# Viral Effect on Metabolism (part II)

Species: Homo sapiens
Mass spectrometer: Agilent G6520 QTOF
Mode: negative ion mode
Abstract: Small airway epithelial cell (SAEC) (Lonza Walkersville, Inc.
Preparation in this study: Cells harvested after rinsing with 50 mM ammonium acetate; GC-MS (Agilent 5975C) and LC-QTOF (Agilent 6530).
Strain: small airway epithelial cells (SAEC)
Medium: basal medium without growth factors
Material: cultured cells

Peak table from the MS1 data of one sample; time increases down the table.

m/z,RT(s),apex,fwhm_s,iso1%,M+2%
565.319,1108,1.1e3,50,-,-
171.138,1109,1.6e3,210,-,-
448.274,1109,1.4e3,17,-,-
271.023,1109,1.3e3,7,-,-
253.068,1111,1.5e3,27,-,-
180.996,1112,1.1e3,27,-,-
249.024,1113,2.8e3,39,-,-
291.100,1113,1.1e3,53,-,-
132.998,1114,1.3e3,55,-,-
276.222,1115,2.3e3,324,-,-
440.949,1117,1.8e3,11,-,-
263.037,1117,1.2e3,7,-,-
424.974,1118,3.5e3,11,-,-
249.020,1118,2.1e3,6,-,-
227.202,1119,1.4e3,111,-,-
955.971,1120,3.7e3,4,-,-
957.971,1120,1.5e3,5,-,-
1177.245,1120,1.3e3,9,-,-
253.217,1120,1.2e3,19,-,-
233.922,1121,1.2e3,15,-,-
176.979,1121,1.1e3,39,-,-
478.996,1122,1.2e3,12,-,-
503.997,1123,3.5e3,11,21,-
485.961,1123,3.1e3,13,22,-
583.349,1123,1.1e3,7,-,-
440.038,1124,3.0e3,11,-,-
853.050,1124,2.3e3,9,28,-
463.020,1124,2.2e3,13,-,-
158.925,1124,2.1e3,14,-,-
134.047,1124,1.6e3,9,-,-
875.030,1124,1.5e3,9,-,-
469.984,1125,3.5e3,12,20,-
408.010,1125,1.8e3,12,-,-
186.983,1125,1.2e3,10,-,-
123.034,1126,1.3e3,86,-,-
660.074,1126,1.3e3,12,-,-
525.975,1127,1.5e3,10,-,-
448.270,1129,1.5e3,24,-,-
208.935,1130,1.1e3,37,-,-
271.026,1132,1.8e3,28,-,-
463.285,1132,1.5e3,18,-,-
186.986,1132,1.2e3,11,-,-
423.275,1134,1.9e3,72,-,-
325.019,1134,1.2e3,23,-,-
499.279,1134,1.2e3,8,-,-
291.214,1134,1.2e3,16,-,-
489.283,1135,1.7e3,7,-,-
271.081,1135,1.2e3,125,-,-
198.957,1136,1.1e3,23,-,-
304.170,1138,1.3e3,88,-,-
419.271,1139,1.3e3,26,-,-
176.931,1139,1.2e3,45,-,-
287.221,1139,1.1e3,77,-,-
188.936,1141,1.8e3,6,-,-
487.281,1141,1.6e3,81,-,-
583.342,1141,1.4e3,138,47,-
220.065,1141,1.1e3,73,-,-
476.335,1142,3.2e3,367,-,-
176.981,1142,1.1e3,56,-,-
186.985,1143,1.2e3,6,-,-
123.033,1144,1.3e3,15,-,-
565.323,1144,1.1e3,33,-,-
278.154,1145,1.3e3,62,-,-
490.299,1145,1.1e3,21,-,-
318.261,1146,2.4e3,229,-,-
196.994,1146,1.8e3,141,-,-
202.053,1146,1.5e3,54,-,-
176.928,1146,1.4e3,4,-,-
253.071,1146,1.4e3,28,-,-
375.178,1146,1.2e3,46,-,-
408.281,1147,3.8e3,268,-,-
473.281,1147,3.0e3,143,-,-
188.940,1147,1.4e3,13,-,-
409.278,1147,1.3e3,238,-,-
450.313,1148,2.1e3,225,40,-
253.069,1148,1.4e3,15,-,-
220.887,1149,1.5e3,57,-,-
247.055,1150,3.2e3,12,-,-
253.216,1150,1.3e3,24,-,-
275.103,1150,1.1e3,11,-,-
249.022,1151,2.9e3,20,-,-
448.270,1151,1.5e3,45,-,-
297.202,1152,1.5e3,72,-,-
624.405,1152,1.4e3,74,-,-
325.017,1152,1.3e3,7,-,-
432.265,1153,1.6e3,75,-,-
417.269,1153,1.2e3,54,-,-
499.274,1153,1.2e3,63,-,-
489.275,1154,1.7e3,25,-,-
216.051,1156,2.7e3,11,-,-
380.000,1156,2.2e3,12,-,-
364.025,1157,2.0e3,9,-,-
172.061,1157,1.9e3,8,-,-
196.059,1157,1.2e3,9,-,-
132.996,1160,1.6e3,59,-,-
253.072,1160,1.5e3,20,-,-
360.968,1161,2.5e3,12,-,-
167.025,1161,1.8e3,46,-,-
188.939,1161,1.7e3,81,-,-
376.944,1161,1.4e3,12,-,-
347.209,1162,1.2e3,8,-,-
463.290,1163,1.9e3,47,-,-
205.054,1163,1.2e3,42,-,-
123.034,1164,1.1e3,88,-,-
275.104,1164,1.1e3,26,-,-
489.282,1165,1.7e3,9,-,-
234.924,1165,1.4e3,57,-,-
241.013,1165,1.3e3,10,-,-
325.020,1166,1.5e3,63,-,-
275.107,1166,1.2e3,20,-,-
609.351,1167,1.8e3,41,-,-
263.041,1167,1.3e3,19,-,-
247.053,1171,3.3e3,32,-,-
156.949,1171,2.4e3,159,-,-
271.026,1172,1.5e3,38,-,-
263.037,1172,1.3e3,28,-,-
215.037,1172,1.1e3,59,-,-
403.554,1173,2.5e3,9,-,-
210.916,1173,2.4e3,59,-,-
808.116,1174,2.6e3,10,29,-
479.971,1174,1.7e3,13,-,-
450.311,1174,1.5e3,10,-,-
255.025,1174,1.3e3,69,-,-
477.329,1176,1.1e3,16,-,-
249.025,1178,2.6e3,29,-,-
365.233,1178,1.8e3,69,-,-
312.987,1178,1.2e3,65,-,-
489.279,1179,1.7e3,31,-,-
291.214,1179,1.3e3,51,-,-
338.990,1181,2.7e3,17,-,-
253.068,1182,1.6e3,12,-,-
475.296,1183,1.1e3,10,-,-
304.170,1184,1.1e3,130,-,-
210.915,1185,2.1e3,15,-,-
435.286,1186,2.7e3,114,-,-
232.180,1187,1.1e3,8,-,-
402.009,1189,2.1e3,12,-,-
525.935,1189,1.1e3,12,-,-
519.932,1191,2.0e3,12,-,-
483.981,1191,1.1e3,6,-,-
208.936,1191,1.1e3,15,-,-
325.022,1192,1.6e3,12,-,-
241.216,1194,1.1e3,46,-,-
365.230,1195,1.7e3,13,-,-
423.275,1197,1.6e3,34,-,-
402.994,1198,3.7e3,11,21,-
526.920,1198,1.9e3,11,-,-
542.900,1198,1.4e3,13,-,-
520.916,1199,2.7e3,11,-,-
275.105,1199,1.1e3,48,-,-
249.024,1200,2.1e3,11,-,-
176.931,1201,1.7e3,69,-,-
365.237,1202,1.5e3,7,-,-
346.055,1205,2.8e3,24,-,-
297.201,1205,1.5e3,55,-,-
516.020,1206,1.7e3,26,-,-
550.945,1206,1.5e3,26,55,-
432.264,1206,1.1e3,21,-,-
263.475,1207,3.6e3,24,-,-
158.926,1207,2.2e3,34,-,-
760.193,1207,1.4e3,24,-,-
661.901,1207,1.2e3,21,33,-
176.978,1207,1.2e3,24,-,-
134.047,1208,3.4e3,24,-,-
392.903,1208,2.4e3,23,-,-
623.943,1208,2.2e3,25,36,48
408.010,1208,2.0e3,23,-,-
645.925,1209,1.6e3,24,-,-
338.990,1210,3.1e3,12,-,-
547.943,1210,1.5e3,23,-,-
310.898,1211,1.3e3,11,-,-
489.286,1211,1.1e3,13,-,-
198.954,1211,1.1e3,9,-,-
447.999,1212,2.4e3,27,-,-
516.973,1213,3.2e3,14,40,-
311.468,1215,1.2e3,22,-,-
427.024,1217,1.7e3,14,-,-
286.912,1218,1.5e3,70,-,-
271.025,1218,1.2e3,10,-,-
176.974,1218,1.1e3,10,-,-
116.072,1220,1.5e3,97,-,-
176.977,1222,1.1e3,7,-,-
325.023,1225,1.2e3,9,-,-
281.249,1226,1.1e3,4,-,-
365.234,1228,1.4e3,18,-,-
255.024,1228,1.2e3,20,-,-
499.272,1229,1.1e3,15,-,-
337.896,1229,1.1e3,7,-,-
365.230,1230,1.7e3,10,-,-
450.314,1231,2.1e3,193,-,-
591.335,1231,1.6e3,308,-,-
232.178,1231,1.2e3,29,-,-
477.330,1231,1.2e3,55,-,-
475.299,1232,1.3e3,19,-,-
448.269,1233,1.4e3,207,-,-
210.918,1234,2.4e3,46,-,-
448.264,1234,1.1e3,9,-,-
271.081,1235,1.1e3,42,-,-
257.925,1236,1.2e3,112,-,-
173.078,1236,1.1e3,83,-,-
